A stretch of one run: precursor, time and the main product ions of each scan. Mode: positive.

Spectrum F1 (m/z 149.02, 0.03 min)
#Product m/z;int
121.013;100
133.046;42
106.987;18
131.083;15
80.937;8
108.034;4

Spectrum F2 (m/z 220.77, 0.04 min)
#Product m/z;int
205.173;100
72.923;91
203.140;73
193.155;67
192.145;36
202.037;35
175.153;28
122.056;21
179.155;19
177.824;18
165.043;15
149.076;15
146.916;11
151.838;10
105.982;10
164.194;8
161.194;7
207.189;5
150.195;4
189.135;4
206.110;4
118.120;4
161.965;3
114.917;3
107.000;3
144.917;2

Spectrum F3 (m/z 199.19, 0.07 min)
#Product m/z;int
171.045;100
143.026;65
157.174;64
97.117;54
154.180;31
86.029;29
68.953;28
125.036;25
72.038;21
172.208;21
81.040;18
82.053;17
93.925;16
126.125;16
100.002;15
128.959;13
166.969;13
93.120;9
139.869;8
163.207;7
107.083;6
122.833;4
114.000;4
184.000;4

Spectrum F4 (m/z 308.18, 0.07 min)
#Product m/z;int
252.031;100
252.946;13
266.177;5
262.142;3
107.055;3
280.868;2

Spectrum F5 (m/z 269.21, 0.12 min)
#Product m/z;int
213.166;100
253.097;36
212.079;26
240.941;12
226.136;9
194.941;8
119.900;6
110.954;5
129.029;4
223.165;3

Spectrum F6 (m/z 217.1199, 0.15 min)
#Product m/z;int
175.001;100
217.123;75
176.038;70
190.086;54
176.992;45
199.985;37
189.092;22
133.035;14
174.089;13
202.140;13
135.039;13
199.110;11
133.964;11
149.191;9
158.143;7
136.013;7
163.083;7
201.029;6
188.159;6
136.971;6
150.150;5
110.010;5
151.023;4
160.885;4
171.027;4
122.947;4
111.038;3
148.106;3

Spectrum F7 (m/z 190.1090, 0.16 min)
#Product m/z;int
163.032;100
149.054;92
149.953;79
172.969;38
147.992;34
108.989;9
161.985;8
121.985;8
111.068;7
134.102;7
137.041;7
136.071;7
108.062;6
110.004;5
122.879;4
123.971;4
172.023;4
107.024;3
147.176;3
145.997;3
160.958;3
175.084;2
83.885;2

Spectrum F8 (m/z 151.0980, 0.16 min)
#Product m/z;int
111.010;100
109.957;59
123.944;43
108.982;25
133.984;19
122.978;8
83.898;8
94.871;3
142.081;3
132.932;3
121.941;3

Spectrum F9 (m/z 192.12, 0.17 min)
#Product m/z;int
150.019;100
151.017;91
175.003;71
164.027;54
164.977;50
110.002;37
149.017;35
152.026;33
174.000;25
162.978;19
59.890;16
112.023;15
108.959;15
135.947;13
123.933;11
133.121;10
136.998;9
147.087;9
148.095;9
124.945;9
121.957;9
138.005;8
110.929;8
177.059;8
134.060;7
123.073;6
135.071;6
183.084;6

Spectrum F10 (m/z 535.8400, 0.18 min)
#Product m/z;int
518.275;100
494.202;96
485.506;75
516.111;65
519.283;65
474.926;65
479.999;64
511.003;63
493.283;61
527.181;57
514.757;57
491.181;56
494.966;55
507.323;53
509.229;52
489.829;52
508.059;48
455.168;44
512.472;43
465.237;39
521.969;39
362.125;37
476.704;36
489.137;36
511.680;35
311.664;34
501.433;34
492.054;33

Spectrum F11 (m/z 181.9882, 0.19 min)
#Product m/z;int
139.994;100
163.989;91
140.836;77
149.935;77
154.029;32
137.963;24
135.945;22
121.969;18
164.968;17
139.038;13
153.063;11
162.995;11
137.073;9
109.974;9
112.083;7
134.991;7
124.054;7
122.945;6
126.101;5
96.987;5
113.959;4
108.019;4
109.021;3
98.086;3
94.004;3
152.027;3
161.042;3
95.959;3

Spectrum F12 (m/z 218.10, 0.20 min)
#Product m/z;int
167.891;100
185.983;53
199.983;44
176.798;33
125.973;19
137.943;13
176.022;12
190.055;11
175.058;5
159.036;5
200.972;3
174.120;3
172.095;3
199.131;3
162.144;2

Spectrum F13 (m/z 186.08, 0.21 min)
#Product m/z;int
167.990;100
143.970;33
125.979;26
141.943;12
138.019;11
153.985;6
126.944;6
140.102;5
155.957;4
158.098;3
113.928;3
97.933;2
96.006;2

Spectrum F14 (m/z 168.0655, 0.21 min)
#Product m/z;int
125.950;100
149.995;37
139.897;7
123.972;7
137.894;7
107.978;4
97.943;3
126.966;3
150.926;3
121.972;3
135.913;2

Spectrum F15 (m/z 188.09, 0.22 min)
#Product m/z;int
170.009;100
125.947;73
145.979;23
142.016;17
146.877;15
128.063;14
159.937;10
152.042;9
155.931;9
111.022;8
143.899;8
161.090;6
128.945;6
171.150;5
59.974;5
83.873;5
110.023;4
158.045;3
145.064;3
99.968;2
142.975;2
97.879;2
114.089;2

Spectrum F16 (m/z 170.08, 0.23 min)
#Product m/z;int
151.969;100
127.967;91
109.955;22
110.910;15
141.997;10
123.990;6
152.909;6
128.869;5
138.013;4
82.018;4
125.983;4
148.878;3
139.991;2

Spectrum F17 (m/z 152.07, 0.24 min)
#Product m/z;int
109.912;100
82.876;36
133.961;22
123.988;20
110.938;16
134.892;7
108.946;4
125.029;3
95.904;3

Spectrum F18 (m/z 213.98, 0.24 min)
#Product m/z;int
172.907;100
195.984;94
128.023;38
172.008;30
194.987;26
186.107;23
157.854;17
185.039;15
153.980;14
168.020;13
182.132;10
197.095;9
170.956;9
184.053;8
154.974;7
177.140;7
170.119;6
95.050;5
153.049;5
140.186;5
137.951;5
169.003;5
111.053;5
135.012;4
152.133;4
142.081;4
120.956;4
125.955;4

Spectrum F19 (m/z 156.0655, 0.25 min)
#Product m/z;int
113.914;100
137.978;55
109.933;19
127.914;16
95.877;8
97.024;6
138.939;4
111.060;4
114.889;3
124.003;3
86.044;2
125.896;2
113.015;2

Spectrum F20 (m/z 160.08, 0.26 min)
#Product m/z;int
141.955;100
97.907;48
131.924;40
117.889;33
113.852;22
128.067;22
115.904;18
118.877;13
99.908;12
96.974;11
143.113;11
88.050;8
74.057;6
99.078;6
117.043;5
129.963;5
119.947;4
71.979;4
132.929;4
76.927;4
62.005;4
151.084;3
77.896;3
75.987;3
115.008;2

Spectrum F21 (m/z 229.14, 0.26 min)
#Product m/z;int
211.060;100
187.849;39
146.823;21
186.912;19
128.969;16
200.937;16
182.937;12
193.162;11
202.111;9
212.143;9
170.076;8
169.193;8
184.995;7
197.038;5
213.951;5
173.125;4
140.886;4
150.813;3
157.042;3
155.073;3
125.871;3
167.923;2
166.989;2
208.972;2
181.147;2

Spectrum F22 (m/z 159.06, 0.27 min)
#Product m/z;int
140.997;100
112.967;36
126.922;28
114.869;23
131.064;10
101.959;10
117.945;9
84.934;8
116.998;7
138.131;7
142.019;5
109.020;5
103.129;4
71.982;3
114.027;3
70.984;3
116.020;3
82.973;3

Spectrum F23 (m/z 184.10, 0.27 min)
#Product m/z;int
141.951;100
165.987;54
123.915;22
142.925;18
156.051;14
152.004;10
167.027;9
125.064;9
137.983;7
139.885;5
154.069;4
128.063;4
114.035;4
112.004;3
125.917;3
162.968;3
98.056;2
139.139;2

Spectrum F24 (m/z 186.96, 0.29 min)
#Product m/z;int
145.848;100
168.987;79
142.898;41
114.853;39
167.952;26
126.023;19
127.012;17
144.984;16
159.028;14
144.120;11
140.972;10
154.954;10
163.857;8
88.044;7
138.015;7
170.025;6
153.972;5
102.044;5
84.911;4
139.058;4
157.996;4
157.040;4
128.063;3
151.088;3
99.117;3
142.044;3
129.870;3
140.107;3

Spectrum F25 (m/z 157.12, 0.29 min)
#Product m/z;int
138.994;100
110.936;13
96.917;10
121.093;10
124.968;9
114.932;9
128.937;7
115.902;6
94.910;6
112.956;5
98.895;4
113.944;4
80.928;4
139.920;4
126.972;3
86.925;3
83.028;2
101.043;2
92.980;2

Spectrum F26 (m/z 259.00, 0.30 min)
#Product m/z;int
217.907;100
241.079;45
231.021;26
217.041;23
240.082;22
213.140;17
228.877;15
199.031;12
215.100;12
216.087;10
230.104;9
223.104;8
235.850;7
185.097;7
187.174;5
175.011;5
199.990;5
201.054;4
226.123;4
214.216;4
189.026;4
174.085;4
242.287;4
226.938;3
190.031;3
185.948;3
162.007;2
159.149;2

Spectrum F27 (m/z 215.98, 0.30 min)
#Product m/z;int
174.884;100
197.940;58
188.030;41
174.106;39
172.988;32
197.086;23
199.185;19
170.035;18
184.017;15
187.013;14
156.108;11
146.100;10
160.074;9
169.071;9
157.142;8
201.243;7
142.007;7
171.061;6
138.067;6
128.052;6
188.995;5
186.014;5
112.057;4
172.056;4
179.088;4
113.900;4
128.994;4
149.134;3

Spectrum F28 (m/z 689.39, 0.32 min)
#Product m/z;int
542.114;100
669.918;87
647.622;69
653.667;17

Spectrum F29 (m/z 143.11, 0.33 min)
#Product m/z;int
124.956;100
96.964;25
110.899;13
101.927;9
82.867;7
100.860;6
114.930;5
125.987;3
98.868;3
107.018;3
84.891;2

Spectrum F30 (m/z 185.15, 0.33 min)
#Product m/z;int
166.966;100
149.088;32
143.896;21
140.894;16
143.011;14
124.980;14
153.001;13
167.963;12
157.022;11
139.013;9
121.056;5
110.925;4
70.912;4
123.097;3
106.977;3
94.885;3
142.073;3
125.997;3
128.941;3
112.991;3
99.098;2
96.938;2
100.999;2
175.849;2

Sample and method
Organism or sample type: Spheciospongia vesparium
Acquired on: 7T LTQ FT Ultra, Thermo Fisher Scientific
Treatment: inhalant reef water
Method: reverse phase LC, positive ESI, FT-ICR
Material: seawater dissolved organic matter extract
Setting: near-shore hard bottom reef
Study: MetaboLights MTBLS281 - GNPS Sponge exhalent seawater contains a unique chemical profile of dissolved organic matter
